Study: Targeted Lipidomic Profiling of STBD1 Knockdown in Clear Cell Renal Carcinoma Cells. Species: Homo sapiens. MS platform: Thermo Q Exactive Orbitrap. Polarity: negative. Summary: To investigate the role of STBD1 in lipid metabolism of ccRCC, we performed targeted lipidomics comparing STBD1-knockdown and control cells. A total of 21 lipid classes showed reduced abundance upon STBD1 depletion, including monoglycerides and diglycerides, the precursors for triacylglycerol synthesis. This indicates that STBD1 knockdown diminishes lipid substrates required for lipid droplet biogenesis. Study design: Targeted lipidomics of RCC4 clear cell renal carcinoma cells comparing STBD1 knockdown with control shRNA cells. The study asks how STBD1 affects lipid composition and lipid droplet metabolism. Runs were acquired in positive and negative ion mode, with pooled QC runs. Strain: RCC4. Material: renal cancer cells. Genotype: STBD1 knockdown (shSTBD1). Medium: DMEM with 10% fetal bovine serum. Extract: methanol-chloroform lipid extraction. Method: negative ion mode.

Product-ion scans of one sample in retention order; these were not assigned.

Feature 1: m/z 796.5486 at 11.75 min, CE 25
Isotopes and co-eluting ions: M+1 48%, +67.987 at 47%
106.0930 71
122.1396 63
126.8591 65
281.2485 999
309.2808 161
464.3112 94
544.5641 71
728.5566 458

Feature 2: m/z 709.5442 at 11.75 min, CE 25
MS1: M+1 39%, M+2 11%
97.4786 999
144.6904 162
146.0433 167
164.0126 178
170.4874 150

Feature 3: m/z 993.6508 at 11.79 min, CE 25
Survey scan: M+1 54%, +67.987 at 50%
112.9845 999
180.9716 93
203.1242 70
206.9909 71
383.3701 92
436.2000 83
527.6293 72
712.6382 99
797.6414 171

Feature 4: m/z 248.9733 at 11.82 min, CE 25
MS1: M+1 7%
112.9843 18
248.9731 999

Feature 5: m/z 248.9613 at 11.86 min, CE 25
112.9843 999

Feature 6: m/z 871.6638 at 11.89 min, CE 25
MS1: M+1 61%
145.1724 489
152.9949 999
230.1139 683
269.1437 470
590.7737 519
866.7553 580

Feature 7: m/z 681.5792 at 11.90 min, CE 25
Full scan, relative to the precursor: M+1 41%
130.0278 999
181.0732 945
250.0059 969

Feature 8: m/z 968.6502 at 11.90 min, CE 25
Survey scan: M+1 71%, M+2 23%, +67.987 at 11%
99.9243 26
100.9322 311
112.9839 55
115.9195 999
116.9266 25
158.9746 822
160.8911 23
575.2627 64

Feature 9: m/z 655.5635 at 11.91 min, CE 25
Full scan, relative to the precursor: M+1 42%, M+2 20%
97.4757 999
124.1983 184
131.2475 210
134.5549 209
161.4940 198
207.1601 238
614.7130 223

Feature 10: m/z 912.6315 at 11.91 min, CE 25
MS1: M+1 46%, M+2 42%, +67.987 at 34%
96.9585 37
102.9554 999
146.0750 32
205.8019 27
212.2250 27
235.1994 25
278.0543 32
279.2294 33
281.2478 106
363.3264 110
641.1530 32
852.6588 44

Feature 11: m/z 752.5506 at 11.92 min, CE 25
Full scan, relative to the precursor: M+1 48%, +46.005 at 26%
100.9319 463
109.9402 99
115.9195 999
133.1466 85
152.8782 92
158.9743 755
174.9839 101
202.7797 92
223.9474 98
243.2505 100

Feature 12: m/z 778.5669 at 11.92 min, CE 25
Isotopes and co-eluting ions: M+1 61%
100.9322 378
115.9196 890
117.8676 182
158.9744 999
412.1797 210
569.4321 193
688.9996 185
711.3090 199

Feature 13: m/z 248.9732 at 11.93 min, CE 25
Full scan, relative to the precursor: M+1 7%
112.9843 34
248.9731 999

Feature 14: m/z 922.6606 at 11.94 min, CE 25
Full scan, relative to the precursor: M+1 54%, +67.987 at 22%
112.9843 999

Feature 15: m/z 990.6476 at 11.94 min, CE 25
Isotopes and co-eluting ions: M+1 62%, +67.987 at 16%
112.9844 999
180.9723 87

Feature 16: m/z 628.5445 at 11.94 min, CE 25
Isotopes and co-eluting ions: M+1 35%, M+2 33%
76.7677 196
97.4797 999
112.6323 189
127.3199 168
129.6144 200
149.7797 210
233.7989 212
272.4697 197
381.0471 212

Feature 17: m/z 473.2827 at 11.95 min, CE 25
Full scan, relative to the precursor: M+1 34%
97.4786 67
115.9495 46
136.5033 39
158.7430 49
473.2824 999

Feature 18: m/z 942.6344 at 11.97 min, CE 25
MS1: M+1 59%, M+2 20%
99.9245 34
100.9322 330
115.9194 999
158.9746 838
202.1085 23
546.6073 30
798.6154 35

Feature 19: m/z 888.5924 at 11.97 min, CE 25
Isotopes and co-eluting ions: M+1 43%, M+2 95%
78.9174 999
102.9552 34
104.9526 97
629.6832 22
639.7632 22

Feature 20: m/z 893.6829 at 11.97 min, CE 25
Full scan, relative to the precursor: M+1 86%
80.9149 669
83.0232 705
84.0069 926
89.0223 293
101.0225 708
291.7106 312
332.9904 331
400.0052 336
646.6138 999

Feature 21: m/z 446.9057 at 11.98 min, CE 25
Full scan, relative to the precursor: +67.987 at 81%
140.0093 96
174.9556 999
242.9438 421
260.0454 98

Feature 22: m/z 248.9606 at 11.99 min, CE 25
112.9843 999

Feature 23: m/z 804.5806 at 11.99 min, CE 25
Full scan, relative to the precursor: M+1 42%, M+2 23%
100.9322 356
115.9195 999
158.9746 708
190.8113 62
255.2328 222
264.9507 59
281.2488 443
744.5555 168

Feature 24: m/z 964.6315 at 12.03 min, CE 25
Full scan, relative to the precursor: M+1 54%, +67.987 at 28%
112.9843 999
126.9028 26
180.9721 103
250.9080 26
276.9229 28
290.0525 27
326.2410 35
491.3284 30
660.5715 36

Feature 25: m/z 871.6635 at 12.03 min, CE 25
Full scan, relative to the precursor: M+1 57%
97.4773 999
118.9247 178
198.2731 182
220.5999 145

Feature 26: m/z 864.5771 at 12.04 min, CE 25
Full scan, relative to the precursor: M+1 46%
78.9167 121
80.9154 999
101.9561 36
301.2186 42
575.2471 38

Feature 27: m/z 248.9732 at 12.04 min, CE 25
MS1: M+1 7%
112.9843 23
248.9731 999

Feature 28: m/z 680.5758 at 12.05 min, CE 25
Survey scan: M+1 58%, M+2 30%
79.8695 958
242.2399 805
322.3381 870
327.7394 934
381.1467 999
545.4964 949

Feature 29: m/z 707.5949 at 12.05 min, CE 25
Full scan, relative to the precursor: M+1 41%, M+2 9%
186.9032 935
214.1219 978
306.8474 850
331.7145 999
376.8580 902
420.8870 915

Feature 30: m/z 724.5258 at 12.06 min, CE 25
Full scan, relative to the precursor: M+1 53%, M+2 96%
78.9174 999
112.9841 54
136.0111 40
388.1306 36
445.7150 41
491.1945 41
669.2613 41

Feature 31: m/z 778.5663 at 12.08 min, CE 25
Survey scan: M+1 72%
100.9320 256
115.9195 999
158.9746 925
215.9465 132
421.7975 159
616.3334 157

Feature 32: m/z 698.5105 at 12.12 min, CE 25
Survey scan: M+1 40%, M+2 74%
77.2899 124
77.7971 106
78.9174 999
84.4513 107
89.7659 129
97.4755 215
102.5125 119
194.6189 120
261.3988 122
302.8885 120
378.8201 132

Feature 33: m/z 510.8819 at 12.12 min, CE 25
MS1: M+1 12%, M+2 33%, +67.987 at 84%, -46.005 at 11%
75.0317 137
85.1188 159
102.9556 999
112.9839 318
142.0996 127
175.1256 129
238.9312 257
255.7123 147
270.8704 149
352.0804 132

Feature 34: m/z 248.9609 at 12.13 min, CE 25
112.9843 999

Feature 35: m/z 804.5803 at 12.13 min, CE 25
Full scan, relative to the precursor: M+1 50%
100.9324 149
115.9195 864
158.9745 663
203.0302 117
214.1545 134
255.2340 328
281.2489 999
744.5566 327

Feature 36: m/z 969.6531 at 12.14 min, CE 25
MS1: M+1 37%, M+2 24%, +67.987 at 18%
100.9317 443
112.9844 999
115.9197 905
116.9189 212
158.9747 923
458.4430 165
498.0692 143
575.2248 332
575.3160 355
837.5774 155

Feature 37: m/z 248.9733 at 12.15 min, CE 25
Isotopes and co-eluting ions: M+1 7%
112.9844 21
248.9731 999

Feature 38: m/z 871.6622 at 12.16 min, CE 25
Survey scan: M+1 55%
97.4770 990
100.5139 170
156.4930 220
156.6350 198
241.6664 194
618.9525 200
811.6676 999

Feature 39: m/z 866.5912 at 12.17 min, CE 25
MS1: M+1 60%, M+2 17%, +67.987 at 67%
152.9953 179
281.2481 975
283.2641 262
321.1725 177
335.2970 999
337.3111 472
549.3933 176
730.5714 188
798.5999 798
866.5866 210

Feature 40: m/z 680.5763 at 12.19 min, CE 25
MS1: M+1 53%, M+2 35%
80.4342 233
87.0005 219
97.4757 999
97.4824 381
120.3627 232

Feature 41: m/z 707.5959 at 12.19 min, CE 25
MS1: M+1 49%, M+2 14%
118.8519 758
119.9034 824
126.8321 744
224.0965 999
586.4136 925

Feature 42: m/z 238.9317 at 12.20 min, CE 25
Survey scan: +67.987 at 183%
102.9554 999
112.9838 91
155.1371 67
195.1388 130
206.9020 83
219.1409 60
230.1664 86

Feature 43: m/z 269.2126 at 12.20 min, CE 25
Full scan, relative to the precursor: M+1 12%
88.2705 94
124.5263 97
132.9777 73
269.2120 999

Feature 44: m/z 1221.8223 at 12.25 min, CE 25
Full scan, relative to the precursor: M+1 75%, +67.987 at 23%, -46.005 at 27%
83.9294 661
190.9989 461
244.1271 582
301.1073 549
406.6566 623
588.0634 548
1175.8115 999
1204.8868 608

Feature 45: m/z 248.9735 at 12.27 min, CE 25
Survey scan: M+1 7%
112.9843 22
248.9731 999

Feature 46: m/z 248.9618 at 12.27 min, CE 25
112.9843 999

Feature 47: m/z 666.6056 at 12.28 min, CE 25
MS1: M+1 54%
78.9572 199
100.0427 126
122.9842 149
152.9955 210
241.2169 463
377.2097 261
620.6003 999

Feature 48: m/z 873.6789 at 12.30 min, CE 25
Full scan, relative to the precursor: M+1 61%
97.4763 999
99.7085 167
103.4385 198
249.9062 219
362.5417 196
431.2662 179
500.6786 205

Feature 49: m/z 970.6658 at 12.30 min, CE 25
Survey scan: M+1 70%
99.9244 32
100.9323 314
115.9195 999
116.9272 33
118.0232 25
131.0957 25
132.9221 27
141.0307 26
158.9746 939
229.9526 32
477.8562 29

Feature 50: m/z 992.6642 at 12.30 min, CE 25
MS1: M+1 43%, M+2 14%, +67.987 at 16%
75.0311 30
112.9843 999
180.9722 76
248.2531 40
293.8485 31
342.8846 34
508.4667 37
535.0975 36
544.9927 41

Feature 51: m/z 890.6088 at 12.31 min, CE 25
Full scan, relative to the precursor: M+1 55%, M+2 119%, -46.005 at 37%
78.9174 999
80.9151 32
88.0028 24
242.7341 23
266.7560 23
271.9834 27
327.2310 67
683.8193 24
803.6541 30

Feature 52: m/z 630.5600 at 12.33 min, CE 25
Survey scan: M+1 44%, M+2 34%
89.3882 231
96.0381 282
97.4755 999
168.2715 231
540.7910 262

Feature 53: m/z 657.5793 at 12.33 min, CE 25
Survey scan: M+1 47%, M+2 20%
130.1752 824
179.0858 913
229.8756 839
307.8907 912
399.2003 892
560.1813 999

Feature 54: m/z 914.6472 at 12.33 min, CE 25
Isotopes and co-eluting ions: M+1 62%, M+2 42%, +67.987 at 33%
101.0237 76
102.9554 999
112.9842 168
163.1023 70
226.2306 77
250.9953 81
284.7813 68
364.1551 80
464.1971 87

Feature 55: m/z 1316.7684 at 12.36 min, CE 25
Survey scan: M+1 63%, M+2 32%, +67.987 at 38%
101.0226 231
112.9845 999
418.3386 149
895.8284 167
1099.9767 174
1134.7952 740
1156.7646 229

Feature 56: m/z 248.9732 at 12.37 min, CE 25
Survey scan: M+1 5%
112.9843 30
248.9731 999

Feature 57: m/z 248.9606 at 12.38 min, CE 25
112.9844 999

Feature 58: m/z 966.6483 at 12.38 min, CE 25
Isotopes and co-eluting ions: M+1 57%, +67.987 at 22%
82.9643 43
109.9008 38
112.9844 999
180.9726 69
299.8052 41
304.9591 44
879.4297 39

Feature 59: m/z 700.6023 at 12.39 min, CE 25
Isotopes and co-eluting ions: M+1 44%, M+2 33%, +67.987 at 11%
91.0322 637
446.2312 999
468.3772 822
473.3441 874
497.4409 836

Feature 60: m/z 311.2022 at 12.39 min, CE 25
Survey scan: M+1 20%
146.9606 122
149.0961 163
174.9553 999
242.9417 50
311.1991 975

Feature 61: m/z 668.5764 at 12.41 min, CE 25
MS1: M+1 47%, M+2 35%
87.3454 410
93.2716 444
97.4792 999
370.3187 488
543.8052 457

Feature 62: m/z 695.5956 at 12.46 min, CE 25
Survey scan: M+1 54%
128.0089 838
177.0598 825
322.8826 986
378.1789 762
580.0989 999
623.7701 919

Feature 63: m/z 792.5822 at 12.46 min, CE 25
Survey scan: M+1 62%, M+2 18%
100.9320 223
112.9845 250
115.9195 999
158.9751 950
166.9852 122
248.9585 182
255.2328 327
259.1892 143
316.9476 173
550.0668 159
732.5880 216

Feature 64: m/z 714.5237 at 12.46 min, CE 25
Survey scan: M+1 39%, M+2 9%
78.9170 90
80.9155 999
102.9554 104
230.0375 76
238.9314 131
306.9184 109
455.0419 87

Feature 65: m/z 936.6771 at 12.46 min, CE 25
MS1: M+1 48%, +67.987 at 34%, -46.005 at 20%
111.8744 78
112.9844 999
157.1779 87
173.8597 93
223.7693 94
382.7334 114
493.4433 103
849.1330 144

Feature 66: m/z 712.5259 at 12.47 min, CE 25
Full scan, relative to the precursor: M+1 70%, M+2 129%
78.9174 999
277.2787 85
555.6398 102
661.2553 101
705.5142 105

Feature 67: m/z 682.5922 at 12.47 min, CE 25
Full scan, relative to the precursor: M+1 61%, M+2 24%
77.2368 505
81.5383 505
97.4782 999
166.2789 454
178.3612 527
190.1053 480
354.4552 511
602.1736 623

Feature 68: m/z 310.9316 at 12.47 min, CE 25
149.0967 109
174.9554 999
189.0555 49

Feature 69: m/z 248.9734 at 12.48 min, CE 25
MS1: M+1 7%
112.9843 23
248.9731 999

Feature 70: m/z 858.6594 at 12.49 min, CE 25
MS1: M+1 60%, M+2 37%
164.0828 345
182.1858 322
205.8359 333
281.2479 532
328.7607 320
650.6337 445
798.6511 999
812.6910 517

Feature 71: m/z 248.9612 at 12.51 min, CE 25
112.9843 999

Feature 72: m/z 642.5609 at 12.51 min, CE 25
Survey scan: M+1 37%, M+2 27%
97.4750 968
97.4818 999
155.7564 397
160.4963 387
214.2072 391
266.3578 376
303.4020 413
368.2043 421

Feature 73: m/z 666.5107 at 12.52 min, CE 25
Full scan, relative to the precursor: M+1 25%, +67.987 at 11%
152.9951 424
241.2173 999
288.2926 614
357.1483 238
380.2103 263
433.8528 266
480.4068 328

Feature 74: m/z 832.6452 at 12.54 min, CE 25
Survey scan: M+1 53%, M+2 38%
227.0449 154
281.2491 723
283.2647 289
343.8048 130
634.6130 310
772.5913 167
796.6636 275
801.2977 160
832.6503 999

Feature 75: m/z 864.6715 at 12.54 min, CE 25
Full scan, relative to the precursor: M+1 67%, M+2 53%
89.0226 408
210.0728 285
243.1983 317
281.2470 338
773.2193 380
828.6987 518
864.6726 999

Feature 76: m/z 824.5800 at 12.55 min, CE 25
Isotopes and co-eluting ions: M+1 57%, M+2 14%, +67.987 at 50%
281.2493 152
305.2487 91
309.2799 999
334.7181 63
337.3112 315
399.8558 61
756.5897 534

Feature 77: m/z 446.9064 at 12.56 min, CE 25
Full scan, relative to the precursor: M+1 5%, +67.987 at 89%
97.4785 173
172.2446 116
174.9552 999
217.1155 98
242.9428 355

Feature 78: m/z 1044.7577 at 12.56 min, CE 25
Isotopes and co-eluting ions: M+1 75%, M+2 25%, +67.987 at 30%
89.0226 280
101.0227 464
113.0229 649
161.0438 323
179.0556 320
324.7165 275
329.2731 278
523.9496 262
998.7422 999

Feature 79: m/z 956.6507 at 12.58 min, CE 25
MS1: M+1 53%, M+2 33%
100.8619 114
100.9320 320
106.8799 104
112.9841 210
115.9196 999
116.0490 103
158.9745 856
254.1514 110
312.1965 121

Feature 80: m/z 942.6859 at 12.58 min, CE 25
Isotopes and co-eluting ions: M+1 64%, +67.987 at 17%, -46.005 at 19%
103.0924 139
112.9840 999
191.7970 145
219.9679 140
271.3130 144
313.2713 164
394.2127 147

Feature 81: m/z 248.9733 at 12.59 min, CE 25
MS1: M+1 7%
112.9843 25
248.9731 999

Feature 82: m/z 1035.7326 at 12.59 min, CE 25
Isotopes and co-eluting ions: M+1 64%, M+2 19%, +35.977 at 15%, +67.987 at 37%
78.1779 801
79.3482 740
80.3791 775
90.6159 836
348.6709 999
492.8283 857
859.6638 893

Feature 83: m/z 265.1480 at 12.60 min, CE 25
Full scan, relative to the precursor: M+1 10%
88.9469 47
94.0423 43
96.9585 73
206.1496 45
220.8197 50
265.1483 999

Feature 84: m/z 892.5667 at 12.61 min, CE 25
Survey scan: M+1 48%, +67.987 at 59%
80.9152 276
87.9402 230
99.9528 221
309.2803 999
337.3122 839
356.8159 213
756.5913 771

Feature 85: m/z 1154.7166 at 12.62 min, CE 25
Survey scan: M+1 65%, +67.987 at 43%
89.0225 25
101.0229 27
112.9843 999
180.9725 125
367.3563 23
906.9977 24
972.7354 142
989.5501 22
994.7083 24
1107.6223 21

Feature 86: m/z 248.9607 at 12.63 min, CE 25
112.9843 999

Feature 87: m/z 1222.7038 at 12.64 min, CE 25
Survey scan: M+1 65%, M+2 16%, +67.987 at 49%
112.9843 999
145.0144 51
148.8112 52
170.8511 47
180.9719 113
575.2210 146
575.2984 66
728.9833 65
852.8586 56

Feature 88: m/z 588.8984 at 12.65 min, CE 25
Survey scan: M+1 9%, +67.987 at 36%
112.9841 999
175.1964 219
179.1842 200
248.9603 573
291.1663 264
357.4379 232
426.8401 233
438.7130 260
518.0563 281
518.1425 256

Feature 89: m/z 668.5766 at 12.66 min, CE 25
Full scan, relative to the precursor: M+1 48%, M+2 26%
84.5475 343
94.4607 338
97.4767 999
97.4822 400
129.5931 371
262.5257 360
298.0217 382
457.1865 420

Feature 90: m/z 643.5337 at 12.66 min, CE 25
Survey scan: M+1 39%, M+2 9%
186.0660 903
248.8515 940
400.8022 991
579.3525 999

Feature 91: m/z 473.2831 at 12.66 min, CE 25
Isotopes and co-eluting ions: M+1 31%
76.8859 40
192.3570 35
195.7838 37
349.5845 39
473.2820 999
